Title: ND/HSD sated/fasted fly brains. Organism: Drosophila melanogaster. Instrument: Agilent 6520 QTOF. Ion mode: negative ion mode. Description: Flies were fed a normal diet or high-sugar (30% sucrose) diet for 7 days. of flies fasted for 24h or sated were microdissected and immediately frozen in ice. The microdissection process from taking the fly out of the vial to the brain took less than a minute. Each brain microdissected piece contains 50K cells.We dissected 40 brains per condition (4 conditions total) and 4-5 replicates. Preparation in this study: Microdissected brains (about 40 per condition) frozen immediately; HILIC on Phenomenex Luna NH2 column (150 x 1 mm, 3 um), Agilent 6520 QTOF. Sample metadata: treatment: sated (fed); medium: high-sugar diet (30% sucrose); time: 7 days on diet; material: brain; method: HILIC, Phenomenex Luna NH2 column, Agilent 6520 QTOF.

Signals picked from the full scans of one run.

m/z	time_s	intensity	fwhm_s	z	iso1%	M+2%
264.927	681	7.6e2	10	-	-	-
306.979	684	1.9e3	16	-	-	-
451.017	684	1.8e3	14	-	-	-
508.974	684	1.6e3	17	-	-	-
533.013	684	1.4e3	10	-	-	-
328.944	684	1.3e3	10	-	-	-
183.048	684	1.1e3	10	-	-	-
283.307	684	9.0e2	20	-	-	-
238.930	685	1.5e3	16	-	-	-
258.090	685	7.2e2	9	-	-	-
656.992	686	7.7e2	13	-	-	-
426.975	687	2.1e3	13	-	-	-
200.933	687	2.0e3	20	-	-	-
706.017	687	2.0e3	10	-	-	-
157.165	687	1.6e3	20	-	-	-
240.925	687	1.5e3	9	-	-	-
420.816	687	1.4e3	10	-	-	-
386.897	687	1.3e3	9	-	-	-
405.011	687	1.1e3	19	-	-	-
609.012	687	1.1e3	18	-	-	-
468.898	687	1.1e3	10	-	-	-
526.852	687	9.9e2	18	-	-	-
568.926	687	9.0e2	10	-	-	-
460.805	687	8.6e2	15	-	-	-
550.945	688	2.3e3	9	-	-	-
484.972	688	1.8e3	8	-	-	-
508.935	688	1.8e3	9	-	-	-
157.122	688	1.6e3	9	-	-	-
207.068	688	1.5e3	9	-	-	-
478.731	688	1.3e3	9	-	-	-
422.932	688	1.3e3	8	-	-	-
590.939	688	1.2e3	8	-	-	-
468.857	688	1.2e3	9	-	-	-
568.892	688	8.3e2	8	-	-	-
446.811	688	8.3e2	9	-	-	-
198.935	689	2.6e3	20	-	-	-
551.060	689	2.3e3	9	-	-	-
485.012	689	1.8e3	18	-	-	-
480.768	689	1.7e3	9	-	-	-
323.010	689	1.7e3	20	-	-	-
484.929	689	1.5e3	13	-	-	-
143.063	689	1.4e3	20	-	-	-
414.801	689	1.3e3	10	-	-	-
520.760	689	1.1e3	9	-	-	-
590.969	689	1.1e3	9	-	-	-
364.026	689	8.4e2	19	-	-	-
398.985	689	7.4e2	9	-	-	-
551.022	690	2.1e3	9	-	-	-
446.976	690	1.8e3	9	-	-	-
509.016	690	1.7e3	7	-	-	-
282.972	690	1.6e3	9	-	-	-
446.894	690	1.5e3	9	-	-	-
430.727	690	1.5e3	7	-	-	-
460.928	690	1.4e3	9	-	-	-
470.942	690	1.1e3	7	-	-	-
240.880	690	1.0e3	9	-	-	-
208.931	690	8.7e2	8	-	-	-
183.006	690	7.4e2	7	-	-	-
364.893	691	2.6e3	9	-	-	-
198.971	691	2.5e3	9	-	-	-
444.898	691	2.4e3	9	-	-	-
282.891	691	2.3e3	9	-	-	-
420.935	691	2.3e3	9	-	-	-
298.922	691	2.1e3	9	-	-	-
502.935	691	1.7e3	7	-	-	-
306.024	691	1.7e3	9	-	-	-
422.850	691	1.6e3	9	-	-	-
200.888	691	1.6e3	9	-	-	-
528.898	691	1.5e3	9	-	-	-
176.041	691	1.4e3	9	-	-	-
143.020	691	1.3e3	9	-	-	-
404.968	691	1.3e3	8	-	-	-
438.882	691	1.2e3	7	-	-	-
286.908	691	1.2e3	8	-	-	-
608.902	691	1.2e3	9	-	-	-
127.001	691	1.1e3	7	-	-	-
238.965	691	1.0e3	9	-	-	-
633.027	691	9.3e2	9	-	-	-
283.264	691	8.0e2	7	-	-	-
364.936	692	2.5e3	20	-	-	-
232.967	692	2.4e3	10	-	-	-
550.981	692	2.1e3	19	-	-	-
504.890	692	2.0e3	16	-	-	-
388.979	692	2.0e3	19	-	-	-
378.971	692	1.8e3	20	-	-	-
446.936	692	1.8e3	20	-	-	-
502.892	692	1.7e3	16	-	-	-
528.934	692	1.6e3	10	-	-	-
509.053	692	1.5e3	17	-	-	-
608.932	692	1.4e3	10	-	-	-
212.064	692	1.4e3	20	-	-	-
632.975	692	1.3e3	18	-	-	-
478.770	692	1.1e3	20	-	-	-
224.977	692	1.1e3	14	-	-	-
286.951	692	1.1e3	13	-	-	-
404.926	692	9.6e2	17	-	-	-
356.923	692	9.0e2	13	-	-	-
296.969	693	2.6e3	20	-	-	-
444.938	693	2.4e3	20	-	-	-
282.936	693	2.3e3	20	-	-	-
